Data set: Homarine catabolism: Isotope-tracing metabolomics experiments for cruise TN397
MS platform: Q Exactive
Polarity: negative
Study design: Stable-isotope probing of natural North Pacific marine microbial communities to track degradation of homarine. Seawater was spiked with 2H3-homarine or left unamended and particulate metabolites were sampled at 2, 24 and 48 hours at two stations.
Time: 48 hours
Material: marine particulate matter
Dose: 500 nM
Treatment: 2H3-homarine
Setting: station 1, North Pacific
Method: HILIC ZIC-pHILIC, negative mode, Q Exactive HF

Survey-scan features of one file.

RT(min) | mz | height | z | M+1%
0.08 | 101.0233 | 4.3e5 | - | -
0.08 | 87.0189 | 3.9e5 | - | -
0.08 | 112.9982 | 3.7e5 | - | -
0.08 | 102.0186 | 3.6e5 | - | -
0.08 | 112.0393 | 3.5e5 | - | -
0.08 | 101.0345 | 3.3e5 | - | -
0.08 | 85.0396 | 3.2e5 | - | -
0.08 | 112.0029 | 2.8e5 | - | -
0.08 | 128.0343 | 2.6e5 | - | -
0.08 | 143.0704 | 8.4e4 | - | -
0.10 | 175.0619 | 4.8e5 | - | -
0.10 | 149.0460 | 4.1e5 | - | -
0.10 | 116.0243 | 3.9e5 | - | -
0.10 | 84.0192 | 3.8e5 | - | -
0.10 | 162.0666 | 3.5e5 | - | -
0.10 | 160.0508 | 3.1e5 | - | -
0.10 | 135.0302 | 3.0e5 | - | -
0.10 | 89.0134 | 3.0e5 | - | -
0.10 | 126.0299 | 2.8e5 | - | -
0.10 | 104.0243 | 2.6e5 | - | -
0.10 | 154.0615 | 2.6e5 | - | -
0.10 | 189.0776 | 2.4e5 | - | -
0.10 | 134.8937 | 2.4e5 | - | -
0.10 | 202.0730 | 2.2e5 | - | -
0.10 | 147.0304 | 2.2e5 | - | -
0.10 | 79.0290 | 2.2e5 | - | -
0.10 | 173.0461 | 2.1e5 | - | -
0.10 | 188.0573 | 1.5e5 | - | -
0.10 | 151.0617 | 1.4e5 | - | -
0.10 | 142.0401 | 9.6e4 | - | -
0.10 | 112.0143 | 9.0e4 | - | -
0.10 | 169.0511 | 7.7e4 | - | -
0.11 | 136.9391 | 4.9e5 | - | -
0.11 | 177.0776 | 2.5e5 | - | -
0.11 | 174.0667 | 1.1e5 | - | -
0.11 | 201.0780 | 1.0e5 | - | -
0.11 | 164.0823 | 9.4e4 | - | -
0.11 | 155.0355 | 8.1e4 | - | -
0.11 | 108.0386 | 7.0e4 | - | -
0.11 | 129.0184 | 6.9e4 | - | -
0.13 | 115.0026 | 1.6e5 | - | -
0.14 | 63.9914 | 2.0e5 | - | -
0.14 | 120.9368 | 8.3e4 | - | -
0.16 | 117.0182 | 2.2e5 | - | -
0.16 | 122.9665 | 1.3e5 | - | -
0.16 | 214.0813 | 1.2e5 | - | -
0.16 | 162.9593 | 1.1e5 | - | -
0.16 | 68.0242 | 1.1e5 | - | -
0.16 | 181.9370 | 6.4e4 | - | -
0.18 | 238.8913 | 1.2e5 | - | -
0.18 | 62.9842 | 1.1e5 | - | -
0.18 | 180.9419 | 1.0e5 | - | -
0.18 | 336.8592 | 9.8e4 | - | -
0.18 | 227.0306 | 6.0e4 | - | -
0.18 | 110.0712 | 5.5e4 | - | -
0.19 | 166.9567 | 1.2e5 | - | -
0.19 | 224.9063 | 1.1e5 | - | -
0.19 | 83.0433 | 4.0e4 | - | -
0.21 | 144.9746 | 1.3e5 | - | -
0.21 | 61.0360 | 1.1e5 | - | -
0.21 | 146.9651 | 7.4e4 | - | -
0.21 | 114.9351 | 7.0e4 | - | -
0.21 | 188.9388 | 6.5e4 | - | -
0.22 | 158.9338 | 4.1e5 | - | -
0.22 | 61.0269 | 1.2e5 | - | -
0.22 | 84.0443 | 8.7e4 | - | -
0.24 | 98.9633 | 3.1e5 | - | -
0.24 | 80.0106 | 2.4e5 | - | -
0.25 | 157.0114 | 6.8e4 | - | -
0.25 | 151.0505 | 4.8e4 | - | -
0.27 | 61.9981 | 1.1e5 | - | -
0.27 | 199.0735 | 7.9e4 | - | -
0.27 | 125.0709 | 4.6e4 | - | -
0.29 | 61.0013 | 2.7e5 | - | -
0.29 | 109.0509 | 1.0e5 | - | -
0.29 | 91.0389 | 6.7e4 | - | -
0.30 | 76.0028 | 1.1e5 | - | -
0.33 | 164.0458 | 6.9e4 | - | -
0.33 | 239.1400 | 6.4e4 | - | -
0.33 | 124.0011 | 6.0e4 | - | -
0.33 | 112.9844 | 4.0e4 | - | -
0.35 | 213.0886 | 8.5e4 | - | -
0.35 | 131.0434 | 5.7e4 | - | -
0.35 | 215.0095 | 4.9e4 | - | -
0.35 | 199.0619 | 4.1e4 | - | -
0.36 | 239.1056 | 6.2e4 | - | -
0.36 | 199.1700 | 5.8e4 | - | -
0.38 | 214.0807 | 9.6e4 | - | -
0.39 | 206.0464 | 6.4e4 | - | -
0.39 | 96.0444 | 5.7e4 | - | -
0.41 | 90.9702 | 5.3e4 | - | -
0.42 | 76.9869 | 3.9e5 | - | -
0.42 | 97.0100 | 6.9e4 | - | -
0.42 | 151.0505 | 4.9e4 | - | -
0.44 | 96.9087 | 1.4e5 | - | -
0.44 | 248.7665 | 7.5e4 | - | -
0.44 | 61.9695 | 5.9e4 | - | -
0.44 | 227.2017 | 4.3e4 | - | -
0.45 | 114.9350 | 6.4e4 | - | -
0.45 | 157.0114 | 6.2e4 | - | -
0.47 | 170.9963 | 6.1e4 | - | -
0.48 | 159.0669 | 4.0e5 | - | -
0.48 | 171.0670 | 4.0e5 | - | -
0.48 | 162.0778 | 1.7e5 | - | -
0.48 | 198.0782 | 1.5e5 | - | -
0.48 | 174.0779 | 1.5e5 | - | -
0.48 | 210.0783 | 1.1e5 | - | -
0.48 | 115.0291 | 9.9e4 | - | -
0.48 | 143.0354 | 9.9e4 | - | -
0.48 | 201.0777 | 7.6e4 | - | -
0.48 | 142.0402 | 6.2e4 | - | -
0.50 | 147.0668 | 4.8e5 | - | -
0.50 | 108.0556 | 4.2e5 | - | -
0.50 | 138.0663 | 3.8e5 | - | -
0.50 | 96.0556 | 3.5e5 | - | -
0.50 | 149.0461 | 3.2e5 | - | -
0.50 | 134.0714 | 3.0e5 | - | -
0.50 | 135.0667 | 3.0e5 | - | -
0.50 | 84.0192 | 2.9e5 | - | -
0.50 | 125.0347 | 2.6e5 | - | -
0.50 | 160.0622 | 2.3e5 | - | -
0.50 | 94.0035 | 2.2e5 | - | -
0.50 | 161.0826 | 2.0e5 | - | -
0.50 | 148.0620 | 2.0e5 | - | -
0.50 | 140.0456 | 2.0e5 | - | -
0.50 | 112.0505 | 1.9e5 | - | -
0.50 | 123.0666 | 1.8e5 | - | -
0.50 | 98.0348 | 1.7e5 | - | -
0.50 | 94.0399 | 1.7e5 | - | -
0.50 | 202.0731 | 1.7e5 | - | -
0.50 | 152.0458 | 1.6e5 | - | -
0.50 | 119.0241 | 1.6e5 | - | -
0.50 | 165.0776 | 1.4e5 | - | -
0.50 | 137.0459 | 1.4e5 | - | -
0.50 | 158.0464 | 1.2e5 | - | -
0.50 | 150.0300 | 1.2e5 | - | -
0.50 | 68.0242 | 1.1e5 | - | -
0.50 | 123.0190 | 1.1e5 | - | -
0.50 | 185.0827 | 1.1e5 | - | -
0.50 | 204.0887 | 1.0e5 | - | -
0.50 | 203.0933 | 1.0e5 | - | -
0.50 | 126.0299 | 9.8e4 | - | -
0.50 | 187.0733 | 9.6e4 | - | -
0.50 | 149.0824 | 9.4e4 | - | -
0.50 | 119.0353 | 8.9e4 | - | -
0.50 | 191.0933 | 8.2e4 | - | -
0.50 | 201.0890 | 7.5e4 | - | -
0.50 | 193.0727 | 6.9e4 | - | -
0.50 | 175.0984 | 5.8e4 | - | -
0.51 | 61.0361 | 1.4e5 | - | -
0.54 | 117.9276 | 6.2e4 | - | -
0.54 | 218.9050 | 4.1e4 | - | -
0.56 | 97.0086 | 9.8e4 | - | -
0.56 | 227.0062 | 5.3e4 | - | -
0.56 | 151.0393 | 4.2e4 | - | -
0.59 | 136.9517 | 5.2e4 | - | -
0.60 | 97.9631 | 9.7e4 | - | -
0.62 | 172.0622 | 3.0e5 | - | -
0.62 | 173.0826 | 2.5e5 | - | -
0.62 | 189.0777 | 2.5e5 | - | -
0.62 | 161.0461 | 2.3e5 | - | -
0.62 | 133.0398 | 2.1e5 | - | -
0.62 | 249.9702 | 1.9e5 | - | -
0.62 | 190.0731 | 1.7e5 | - | -
0.62 | 173.0461 | 1.7e5 | - | -
0.62 | 216.0890 | 1.6e5 | - | -
0.62 | 225.0890 | 1.5e5 | - | -
0.62 | 214.0807 | 1.5e5 | - | -
0.62 | 141.0006 | 1.4e5 | - | -
0.62 | 120.0193 | 1.3e5 | - | -
0.62 | 200.0938 | 1.3e5 | - | -
0.62 | 164.0458 | 1.3e5 | - | -
0.62 | 188.0573 | 1.2e5 | - | -
0.62 | 122.0713 | 1.1e5 | - | -
0.62 | 188.0935 | 1.1e5 | - | -
0.62 | 135.9700 | 1.1e5 | - | -
0.62 | 183.0671 | 9.6e4 | - | -
0.62 | 146.0464 | 9.4e4 | - | -
0.62 | 155.0355 | 8.1e4 | - | -
0.62 | 93.0447 | 7.7e4 | - | -
0.62 | 117.0447 | 7.5e4 | - | -
0.62 | 176.0824 | 6.4e4 | - | -
0.62 | 191.0570 | 5.8e4 | - | -
0.62 | 239.1062 | 4.6e4 | - | -
0.63 | 157.0512 | 4.4e5 | - | -
0.63 | 146.0715 | 2.1e5 | - | -
0.63 | 144.0558 | 2.0e5 | - | -
0.63 | 119.0604 | 1.5e5 | - | -
0.63 | 185.0826 | 1.3e5 | - | -
0.63 | 115.0291 | 9.0e4 | - | -
0.63 | 224.9062 | 8.1e4 | - | -
0.63 | 109.0509 | 7.2e4 | - | -
0.63 | 110.0237 | 6.4e4 | - | -
0.63 | 239.1131 | 4.1e4 | - | -
0.65 | 61.0041 | 1.2e5 | - | -
0.65 | 171.1384 | 8.0e4 | - | -
0.65 | 78.9177 | 7.1e4 | - | -
0.65 | 196.8849 | 4.5e4 | - | -
0.66 | 96.0192 | 4.6e4 | - | -
0.68 | 128.0091 | 4.9e4 | - | -
